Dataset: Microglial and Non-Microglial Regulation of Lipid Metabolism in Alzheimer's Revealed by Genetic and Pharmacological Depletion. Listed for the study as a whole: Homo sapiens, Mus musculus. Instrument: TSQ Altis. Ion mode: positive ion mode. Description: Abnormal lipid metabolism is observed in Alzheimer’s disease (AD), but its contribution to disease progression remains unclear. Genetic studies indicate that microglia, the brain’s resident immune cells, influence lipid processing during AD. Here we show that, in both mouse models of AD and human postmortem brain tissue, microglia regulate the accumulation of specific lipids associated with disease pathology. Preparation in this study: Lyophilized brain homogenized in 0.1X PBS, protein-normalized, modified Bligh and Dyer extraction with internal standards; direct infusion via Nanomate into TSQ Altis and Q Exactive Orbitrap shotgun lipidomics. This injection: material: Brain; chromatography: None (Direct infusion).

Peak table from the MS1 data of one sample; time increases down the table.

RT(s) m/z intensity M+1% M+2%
343 690.3 2.7e5 - -
343 944.0 2.6e5 - -
343 890.0 2.4e5 - -
343 909.0 2.4e5 - -
343 956.9 2.3e5 - -
343 893.2 2.2e5 - -
343 956.4 2.8e5 - -
343 977.2 2.4e5 - -
343 888.1 2.4e5 - -
343 992.4 2.2e5 68 -
343 843.1 1.9e5 - -
344 924.5 2.8e5 84 -
344 867.8 2.6e5 - -
344 688.5 2.5e5 - -
344 900.1 2.5e5 83 -
344 903.9 2.4e5 - -
344 934.9 1.9e5 - -
345 942.3 2.6e5 - -
345 612.9 2.4e5 - -
345 865.0 2.3e5 - -
345 982.0 2.3e5 - -
345 955.1 2.1e5 - -
345 987.1 1.7e5 - -
347 880.9 2.7e5 - -
347 845.9 2.7e5 - -
347 898.1 2.4e5 - -
347 966.9 2.3e5 - -
347 974.0 2.3e5 - -
347 655.7 1.8e5 - -
348 920.7 2.6e5 - -
348 610.1 2.5e5 - -
348 913.4 2.4e5 - -
349 968.2 2.7e5 - -
349 868.9 2.5e5 - -
349 996.3 2.3e5 - -
349 866.0 2.2e5 - -
349 954.1 1.9e5 - -
350 620.4 2.6e5 - -
350 678.1 2.5e5 - -
350 844.9 2.3e5 - -
350 667.7 2.3e5 - -
350 994.9 2.1e5 - -
350 976.7 1.9e5 - -
351 980.5 2.8e5 - -
351 649.8 2.7e5 - -
351 896.1 2.1e5 - -
352 715.1 2.7e5 - -
352 646.6 2.5e5 - -
352 664.9 2.5e5 - -
352 938.9 2.2e5 - -
352 917.3 2.7e5 - -
352 997.0 2.3e5 - -
353 672.0 2.8e5 - -
353 923.5 2.8e5 - -
353 891.5 2.7e5 - -
353 660.0 2.6e5 - -
353 994.0 2.3e5 - -
354 984.3 2.5e5 - -
354 906.2 2.3e5 - -
354 952.0 1.9e5 - -
355 981.6 2.5e5 - -
355 983.3 2.5e5 - -
355 957.0 2.2e5 - -
355 935.0 1.9e5 - -
356 676.0 2.5e5 - -
356 874.0 2.3e5 - -
356 897.1 2.2e5 - -
356 621.7 2.8e5 - -
356 666.0 2.6e5 - -
356 885.7 2.5e5 - -
356 985.8 2.4e5 - -
356 888.2 2.3e5 - -
356 965.7 2.1e5 - -
356 974.3 2.0e5 - -
356 903.1 2.0e5 - -
357 979.1 2.1e5 - -
358 731.7 2.8e5 - -
358 822.9 2.8e5 - -
358 628.6 2.7e5 - -
358 994.6 2.5e5 - -
358 860.0 2.4e5 - -
358 953.1 2.3e5 - -
358 919.5 2.3e5 - -
358 960.0 1.9e5 - -
359 920.7 2.6e5 - -
359 940.9 2.6e5 - -
359 643.6 2.4e5 - -
359 858.1 2.3e5 - -
360 842.9 2.8e5 - -
360 709.6 2.7e5 - -
360 927.0 2.5e5 - -
360 989.1 2.3e5 - -
360 925.2 2.3e5 87 -
360 988.5 2.4e5 - -
361 663.0 2.8e5 - -
361 719.7 2.7e5 - -
361 889.4 2.6e5 - -
361 873.0 2.4e5 - -
361 912.8 2.3e5 - -
361 992.9 2.1e5 - -
361 882.9 2.1e5 - -
361 969.3 2.0e5 - -
362 728.0 2.6e5 - -
362 837.8 2.4e5 - -
362 728.8 2.3e5 - -
362 678.0 2.1e5 - -
363 879.9 2.5e5 - -
363 992.4 2.4e5 - -
363 949.1 1.7e5 - -
364 870.7 2.5e5 - -
364 964.3 2.4e5 - -
364 955.8 2.4e5 - -
364 969.6 2.1e5 - -
364 701.9 1.7e5 - -
364 844.0 2.7e5 - -
364 851.1 2.6e5 - -
364 980.7 2.5e5 - -
364 714.7 2.4e5 - -
364 984.2 2.3e5 - -
364 918.9 2.0e5 - -
364 994.9 1.4e5 - -
365 703.9 2.4e5 - -
365 856.8 2.3e5 - -
366 673.8 2.5e5 - -
366 691.6 2.2e5 - -
366 906.2 2.0e5 - -
367 635.6 2.3e5 - -
367 899.8 2.2e5 - -
367 934.3 2.1e5 - -
368 675.7 2.6e5 - -
368 709.7 2.4e5 - -
368 907.1 2.4e5 - -
368 965.0 1.8e5 - -
368 866.4 2.8e5 - -
368 855.9 2.7e5 - -
368 665.6 2.5e5 - -
368 819.9 2.4e5 - -
368 657.8 2.3e5 - -
368 901.1 2.3e5 - -
368 941.5 2.2e5 - -
368 978.0 1.6e5 - -
369 954.5 2.7e5 - -
369 684.8 2.5e5 - -
369 630.7 2.2e5 - -
369 953.1 2.1e5 - -
369 989.8 1.8e5 - -
370 830.9 2.7e5 - -
370 703.0 2.6e5 - -
370 975.2 2.4e5 - -
370 894.1 2.4e5 - -
370 887.3 2.3e5 - -
370 870.9 2.2e5 - -
371 674.6 2.8e5 - -
371 863.1 2.7e5 - -
371 936.8 2.4e5 - -
371 919.3 2.1e5 - -
372 879.1 2.5e5 - -
372 910.9 2.6e5 - -
372 991.3 2.5e5 - -
372 976.2 2.3e5 - -
372 743.9 2.2e5 - -
372 656.6 2.1e5 - -
372 878.2 1.9e5 - -
372 956.7 1.9e5 - -
373 994.3 2.0e5 - -
374 720.8 2.8e5 - -
374 660.1 2.7e5 - -
374 986.9 2.7e5 - -
374 847.1 2.3e5 - -
374 929.1 2.3e5 - -
374 937.9 2.0e5 - -
375 602.6 2.6e5 - -
375 717.9 2.6e5 - -
375 960.5 2.2e5 - -
376 614.6 2.8e5 - -
376 807.2 2.7e5 - -
376 886.8 2.6e5 - -
376 959.0 2.5e5 - -
376 940.9 2.4e5 - -
376 927.6 2.4e5 - -
376 861.7 2.4e5 - -
376 868.2 2.9e5 70 -
376 601.7 2.7e5 - -
376 979.5 2.6e5 - -
376 662.4 2.5e5 - -
376 887.6 2.5e5 - -
376 970.6 2.5e5 - -
376 845.0 2.4e5 - -
376 964.3 2.2e5 - -
377 720.3 2.8e5 - -
377 715.1 2.8e5 - -
377 663.0 2.6e5 - -
377 976.7 2.5e5 - -
377 935.7 2.4e5 - -
377 980.0 1.8e5 - -
377 996.9 1.7e5 - -
378 888.6 2.7e5 - -
378 924.9 2.4e5 - -
378 690.0 2.4e5 - -
378 609.6 2.3e5 - -
379 915.0 2.8e5 - -
379 962.9 2.8e5 - -
379 883.0 2.6e5 - -
379 908.2 2.4e5 - -
379 667.7 2.2e5 - -
379 969.1 1.9e5 - -
380 826.5 2.7e5 - -
380 867.6 2.6e5 - -
380 618.4 2.6e5 - -
380 969.9 2.3e5 - -
380 998.9 2.3e5 - -
380 984.9 2.1e5 - -
380 995.2 1.5e5 - -
380 920.9 2.1e5 - -
380 646.1 2.1e5 - -
380 926.0 1.9e5 - -
381 876.9 2.8e5 - -
381 687.9 2.6e5 - -
381 716.1 2.6e5 - -
381 991.9 2.1e5 - -
381 979.0 2.0e5 - -
382 744.7 2.7e5 - -
382 960.9 2.3e5 - -
382 985.3 2.3e5 - -
382 968.7 2.2e5 - -
383 728.6 2.7e5 - -
383 777.9 2.6e5 - -
383 939.1 2.5e5 - -
383 956.4 2.3e5 - -
383 963.9 2.1e5 - -
383 887.3 1.9e5 - -
383 970.2 1.9e5 - -
384 702.5 2.9e5 - -
384 885.3 2.6e5 - -
384 927.5 2.1e5 - -
384 826.8 2.6e5 - -
384 988.2 2.4e5 - -
384 918.7 2.4e5 - -
384 894.8 2.3e5 - -
384 864.0 2.1e5 - -
385 978.5 2.7e5 - -
385 898.9 2.4e5 - -
385 870.0 2.0e5 - -
386 928.9 2.8e5 - -
386 706.9 2.6e5 - -
386 907.5 2.5e5 - -
386 977.5 2.2e5 - -
386 877.2 2.1e5 - -
387 650.0 2.3e5 - -
388 655.6 2.9e5 - -
388 851.0 2.8e5 - -
388 785.8 2.5e5 - -
388 993.7 2.4e5 80 -
388 916.9 2.4e5 - -
388 714.5 2.2e5 - -
388 699.0 2.8e5 - -
388 966.4 2.7e5 - -
388 887.7 2.5e5 - -
388 985.7 2.4e5 - -
388 959.3 2.3e5 96 -
388 956.0 1.9e5 - -
389 941.6 2.8e5 - -
389 662.0 2.6e5 - -
389 920.0 2.6e5 - -
389 944.1 2.3e5 - -
389 979.3 2.2e5 - -
389 861.9 2.1e5 - -
390 871.6 2.8e5 - -
390 728.6 2.5e5 - -
390 935.0 2.0e5 - -
390 831.8 1.6e5 - -
391 987.2 2.6e5 - -
391 896.9 2.3e5 - -
392 604.5 2.8e5 - -
392 731.8 2.7e5 - -
392 880.1 2.4e5 - -
392 667.7 2.2e5 62 -
392 656.6 2.8e5 - -
392 927.0 2.5e5 - -
392 919.1 2.4e5 - -
392 852.8 2.3e5 - -
393 884.9 2.7e5 - -
393 937.5 2.6e5 - -
393 869.0 2.5e5 - -
393 979.8 2.3e5 - -
394 872.1 2.8e5 - -
394 660.3 2.8e5 - -
394 643.8 2.7e5 - -
394 689.9 2.5e5 - -
394 826.9 2.4e5 - -
395 879.1 2.8e5 - -
395 717.0 2.8e5 - -
395 961.3 2.2e5 - -
395 935.9 1.6e5 - -
396 903.2 2.8e5 - -
396 630.1 2.6e5 - -
396 990.4 2.5e5 - -
396 870.8 2.4e5 - -
396 925.3 2.2e5 - -
396 953.5 2.2e5 - -
396 867.8 2.1e5 - -
396 890.0 1.9e5 - -
396 969.8 1.5e5 - -
396 988.5 2.9e5 - -
396 661.5 2.7e5 - -
396 981.4 2.6e5 - -
396 914.0 2.5e5 - -
396 856.9 2.0e5 - -
397 942.2 2.7e5 - -
397 704.9 2.6e5 - -
397 714.7 2.3e5 - -
397 974.9 1.8e5 - -
398 657.8 2.5e5 - -
398 875.0 2.3e5 - -
399 973.0 2.1e5 - -
399 982.8 2.0e5 - -
399 926.1 2.0e5 - -
400 990.9 2.2e5 - -
400 979.5 2.1e5 - -
400 933.4 2.1e5 - -
400 624.5 2.1e5 - -
400 744.8 2.8e5 - -
400 644.7 2.6e5 - -
400 629.7 2.4e5 - -
400 976.0 2.3e5 - -
400 906.2 2.3e5 - -
400 916.3 1.9e5 - -
400 900.1 1.8e5 - -
400 960.1 1.4e5 - -
401 953.0 2.3e5 90 -
401 646.7 2.3e5 - -
401 859.2 1.7e5 - -
402 672.8 2.8e5 - -
402 859.9 2.1e5 - -
403 664.1 2.8e5 - -
403 993.1 2.4e5 - -
403 611.8 2.2e5 - -
403 999.4 2.1e5 - -
403 602.1 2.0e5 - -
403 929.2 1.3e5 - -
404 727.1 2.7e5 - -
404 623.6 2.6e5 - -
404 936.6 2.6e5 - -
404 940.7 2.4e5 - -
404 978.9 2.2e5 - -
404 690.8 2.7e5 - -
404 649.0 2.5e5 - -
404 959.0 1.8e5 - -
405 750.0 2.6e5 - -
406 665.7 2.8e5 - -
406 995.1 2.7e5 - -
406 619.9 2.6e5 - -
406 892.8 2.5e5 - -
407 927.0 2.2e5 - -
408 923.6 2.6e5 - -
408 918.0 2.5e5 - -
408 923.0 2.4e5 - -
408 979.8 2.1e5 - -
408 863.8 2.8e5 - -
408 927.9 2.8e5 - -
408 915.7 2.5e5 - -
408 870.9 2.4e5 - -
408 952.7 2.2e5 - -
409 855.8 2.6e5 - -
409 942.2 2.0e5 - -
410 985.3 2.7e5 - -
410 938.0 2.6e5 - -
410 700.7 2.2e5 - -
410 983.8 2.2e5 - -
411 875.8 2.5e5 - -
411 868.1 2.3e5 - -
411 872.0 2.3e5 - -
412 825.0 2.2e5 - -
412 634.0 2.8e5 - -
412 963.4 2.4e5 - -
412 701.8 2.3e5 - -
413 874.8 2.8e5 - -
413 831.9 2.7e5 - -
414 886.5 2.5e5 - -
414 885.7 2.3e5 - -
414 836.9 1.5e5 - -
415 939.0 2.4e5 - -
417 976.8 2.0e5 - -
